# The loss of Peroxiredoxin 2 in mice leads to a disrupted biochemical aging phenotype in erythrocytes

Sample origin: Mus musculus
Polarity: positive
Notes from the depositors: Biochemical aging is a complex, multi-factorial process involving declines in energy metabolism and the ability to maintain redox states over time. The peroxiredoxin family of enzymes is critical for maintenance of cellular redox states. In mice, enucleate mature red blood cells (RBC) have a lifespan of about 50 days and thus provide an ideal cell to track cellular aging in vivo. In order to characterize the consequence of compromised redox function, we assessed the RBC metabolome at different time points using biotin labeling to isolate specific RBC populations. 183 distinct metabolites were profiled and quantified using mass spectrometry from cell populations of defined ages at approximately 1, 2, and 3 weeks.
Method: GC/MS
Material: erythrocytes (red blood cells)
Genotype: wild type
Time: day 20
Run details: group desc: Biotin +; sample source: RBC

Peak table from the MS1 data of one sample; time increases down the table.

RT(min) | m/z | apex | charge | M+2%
15.54 | 195.2 | 7.4e4 | - | -
15.54 | 130.8 | 6.3e4 | - | -
15.55 | 284.2 | 6.4e4 | - | -
15.55 | 146.1 | 6.1e4 | - | -
15.56 | 430.1 | 9.6e4 | - | -
15.57 | 117.0 | 1.0e5 | - | -
15.57 | 69.1 | 7.7e4 | - | -
15.58 | 131.2 | 6.2e4 | - | -
15.59 | 265.2 | 8.6e4 | - | -
15.59 | 328.0 | 6.6e4 | - | -
15.59 | 197.2 | 6.4e4 | - | -
15.59 | 204.9 | 1.1e5 | - | -
15.59 | 134.8 | 9.4e4 | - | -
15.59 | 205.5 | 1.7e5 | - | -
15.60 | 399.0 | 6.8e4 | - | -
15.60 | 355.1 | 1.8e5 | - | -
15.60 | 190.5 | 9.2e4 | - | -
15.60 | 204.0 | 6.3e4 | - | -
15.61 | 279.5 | 7.2e4 | - | -
15.61 | 429.1 | 2.0e5 | - | -
15.61 | 280.4 | 1.6e5 | - | -
15.61 | 324.9 | 1.4e5 | - | -
15.62 | 249.0 | 1.0e5 | - | -
15.62 | 189.1 | 8.9e4 | - | -
15.62 | 356.2 | 8.4e4 | - | -
15.62 | 163.1 | 7.3e4 | - | -
15.62 | 118.9 | 6.5e4 | - | -
15.62 | 265.4 | 7.7e4 | - | -
15.63 | 96.4 | 1.5e5 | - | -
15.63 | 190.6 | 1.0e5 | - | -
15.63 | 194.1 | 8.2e4 | - | -
15.63 | 210.2 | 7.5e4 | - | -
15.64 | 328.1 | 7.8e4 | - | -
15.64 | 95.1 | 6.2e4 | - | -
15.64 | 146.4 | 1.0e5 | - | -
15.64 | 148.2 | 9.1e4 | - | -
15.65 | 192.1 | 1.1e5 | - | -
15.65 | 415.2 | 8.4e4 | - | -
15.65 | 116.7 | 6.5e4 | - | -
15.65 | 197.0 | 6.2e4 | - | -
15.66 | 327.0 | 2.3e5 | - | -
15.66 | 219.2 | 6.8e4 | - | -
15.66 | 221.1 | 1.8e5 | - | -
15.67 | 269.0 | 7.5e4 | - | -
15.67 | 264.8 | 7.0e4 | - | -
15.67 | 133.1 | 2.2e5 | - | -
15.67 | 190.4 | 7.4e4 | - | -
15.68 | 278.9 | 6.6e4 | - | -
15.69 | 414.9 | 1.2e5 | - | -
15.69 | 132.4 | 1.0e5 | - | -
15.69 | 430.3 | 9.6e4 | - | -
15.69 | 145.1 | 6.2e4 | - | -
15.69 | 148.1 | 1.0e5 | - | -
15.70 | 179.2 | 7.7e4 | - | -
15.70 | 250.8 | 6.4e4 | - | -
15.70 | 415.2 | 6.3e4 | - | -
15.70 | 203.2 | 6.2e4 | - | -
15.70 | 59.1 | 8.6e4 | - | -
15.71 | 340.1 | 8.2e4 | - | -
15.72 | 146.4 | 1.1e5 | - | -
15.72 | 95.4 | 1.1e5 | - | -
15.72 | 149.0 | 1.2e5 | 1 | -
15.73 | 239.2 | 6.4e4 | 1 | -
15.73 | 55.2 | 1.1e5 | - | -
15.73 | 210.1 | 1.1e5 | - | -
15.73 | 57.2 | 6.1e4 | - | -
15.73 | 203.8 | 6.0e4 | - | -
15.74 | 253.2 | 7.8e4 | - | -
15.74 | 77.1 | 6.8e4 | - | -
15.74 | 430.2 | 9.8e4 | - | -
15.74 | 190.3 | 7.6e4 | - | -
15.74 | 197.0 | 6.8e4 | - | -
15.75 | 119.0 | 8.4e4 | - | -
15.75 | 149.1 | 8.1e4 | - | -
15.75 | 78.1 | 7.5e4 | - | -
15.75 | 313.2 | 6.3e4 | - | -
15.76 | 266.2 | 9.9e4 | - | -
15.76 | 357.2 | 6.2e4 | - | -
15.76 | 146.3 | 6.5e4 | - | -
15.76 | 192.1 | 1.3e5 | - | -
15.76 | 280.1 | 9.2e4 | - | -
15.77 | 133.6 | 6.8e4 | - | -
15.77 | 117.0 | 6.2e4 | - | -
15.78 | 340.7 | 2.4e5 | - | -
15.78 | 204.8 | 1.1e5 | - | -
15.78 | 278.6 | 7.3e4 | - | -
15.79 | 401.1 | 1.0e5 | 1 | -
15.79 | 119.2 | 7.9e4 | - | -
15.79 | 134.2 | 7.0e4 | - | -
15.79 | 205.3 | 1.5e5 | - | -
15.79 | 265.2 | 1.4e5 | - | -
15.79 | 326.0 | 1.0e5 | - | -
15.79 | 249.2 | 1.0e5 | - | -
15.79 | 356.3 | 7.0e4 | - | -
15.80 | 146.6 | 2.0e5 | - | -
15.80 | 59.1 | 9.3e4 | - | -
15.80 | 96.5 | 7.4e4 | - | -
15.80 | 415.2 | 7.3e4 | - | -
15.80 | 489.2 | 8.3e4 | 1 | -
15.80 | 77.2 | 7.0e4 | - | -
15.80 | 253.1 | 7.0e4 | - | -
15.81 | 251.1 | 7.0e4 | - | -
15.81 | 343.4 | 8.1e4 | 1 | -
15.81 | 219.1 | 7.2e4 | - | -
15.82 | 267.3 | 1.5e5 | - | -
15.82 | 295.1 | 9.3e4 | - | -
15.82 | 325.0 | 1.8e5 | - | -
15.82 | 72.2 | 1.7e5 | - | -
15.83 | 105.0 | 6.1e4 | - | -
15.83 | 284.1 | 6.1e4 | - | -
15.84 | 221.2 | 1.6e5 | - | -
15.84 | 278.9 | 6.3e4 | - | -
15.84 | 197.2 | 6.8e4 | - | -
15.84 | 205.2 | 2.0e5 | - | -
15.84 | 326.4 | 9.6e4 | - | -
15.84 | 210.1 | 6.0e4 | - | -
15.85 | 194.2 | 8.8e4 | - | -
15.85 | 203.3 | 1.0e5 | - | -
15.85 | 87.1 | 6.1e4 | - | -
15.86 | 340.2 | 1.1e5 | - | -
15.86 | 204.4 | 7.9e4 | - | -
15.86 | 401.1 | 6.6e4 | - | -
15.86 | 115.0 | 7.0e4 | - | -
15.86 | 329.0 | 6.9e4 | 1 | -
15.87 | 343.1 | 1.1e5 | - | -
15.88 | 189.2 | 6.9e4 | - | -
15.88 | 356.1 | 6.9e4 | - | -
15.88 | 81.3 | 6.2e4 | - | -
15.88 | 120.8 | 6.1e4 | - | -
15.88 | 95.4 | 9.5e4 | - | -
15.88 | 134.2 | 6.9e4 | - | -
15.89 | 219.4 | 6.5e4 | - | -
15.89 | 195.2 | 6.4e4 | - | -
15.89 | 103.0 | 6.2e4 | - | -
15.89 | 415.1 | 9.9e4 | - | -
15.89 | 179.2 | 8.7e4 | - | -
15.90 | 311.1 | 1.9e5 | - | -
15.90 | 328.1 | 6.2e4 | - | -
15.90 | 132.2 | 1.2e5 | - | -
15.90 | 220.5 | 7.7e4 | - | -
15.91 | 69.1 | 8.4e4 | - | -
15.91 | 177.0 | 9.2e4 | - | -
15.91 | 339.9 | 6.2e4 | - | -
15.91 | 430.1 | 8.5e4 | - | -
15.91 | 195.2 | 7.9e4 | - | -
15.91 | 128.9 | 6.1e4 | - | -
15.91 | 193.9 | 6.1e4 | - | -
15.92 | 197.2 | 9.5e4 | - | -
15.92 | 268.1 | 7.8e4 | - | -
15.92 | 119.1 | 1.1e5 | - | -
15.92 | 146.4 | 9.2e4 | - | -
15.93 | 280.1 | 9.7e4 | - | -
15.93 | 284.1 | 6.4e4 | - | -
15.93 | 312.3 | 1.0e5 | - | -
15.94 | 311.4 | 2.0e5 | - | -
15.94 | 163.0 | 1.3e5 | - | -
15.94 | 357.1 | 6.6e4 | - | -
15.94 | 324.7 | 8.7e4 | - | -
15.94 | 265.7 | 6.5e4 | - | -
15.95 | 249.0 | 1.0e5 | - | -
15.95 | 204.5 | 8.6e4 | - | -
15.95 | 103.0 | 6.0e4 | - | -
15.95 | 54.9 | 8.4e4 | - | -
15.95 | 81.1 | 6.8e4 | - | -
15.96 | 219.1 | 7.6e4 | - | -
15.96 | 146.6 | 1.3e5 | - | -
15.96 | 204.2 | 8.2e4 | - | -
15.96 | 253.0 | 7.4e4 | - | -
15.96 | 339.2 | 7.2e4 | - | -
15.96 | 279.5 | 7.2e4 | - | -
15.96 | 266.1 | 6.1e4 | - | -
15.97 | 340.3 | 1.2e5 | - | -
15.97 | 134.1 | 7.6e4 | - | -
15.97 | 57.1 | 6.1e4 | - | -
15.97 | 87.1 | 8.4e4 | - | -
15.97 | 222.1 | 6.8e4 | - | -
15.98 | 72.0 | 9.5e4 | - | -
15.98 | 55.2 | 9.1e4 | - | -
15.98 | 401.1 | 6.5e4 | - | -
15.98 | 203.5 | 6.5e4 | - | -
15.99 | 95.9 | 1.9e5 | - | -
15.99 | 249.2 | 8.2e4 | - | -
15.99 | 97.1 | 8.4e4 | - | -
16.00 | 251.1 | 8.9e4 | - | -
16.00 | 78.2 | 6.0e4 | - | -
16.01 | 279.5 | 9.4e4 | - | -
16.01 | 146.0 | 6.1e4 | - | -
16.01 | 355.7 | 6.0e4 | - | -
16.01 | 119.1 | 8.6e4 | - | -
16.02 | 146.5 | 1.5e5 | - | -
16.02 | 135.1 | 1.2e5 | - | -
16.02 | 131.1 | 8.5e4 | - | -
16.02 | 253.1 | 7.4e4 | - | -
16.02 | 204.3 | 6.5e4 | - | -
16.02 | 178.0 | 6.2e4 | - | -
16.02 | 295.2 | 6.0e4 | 1 | -
16.03 | 340.7 | 2.5e5 | - | -
16.03 | 177.1 | 1.2e5 | - | -
16.03 | 354.7 | 8.6e4 | - | -
16.03 | 327.5 | 7.6e4 | - | -
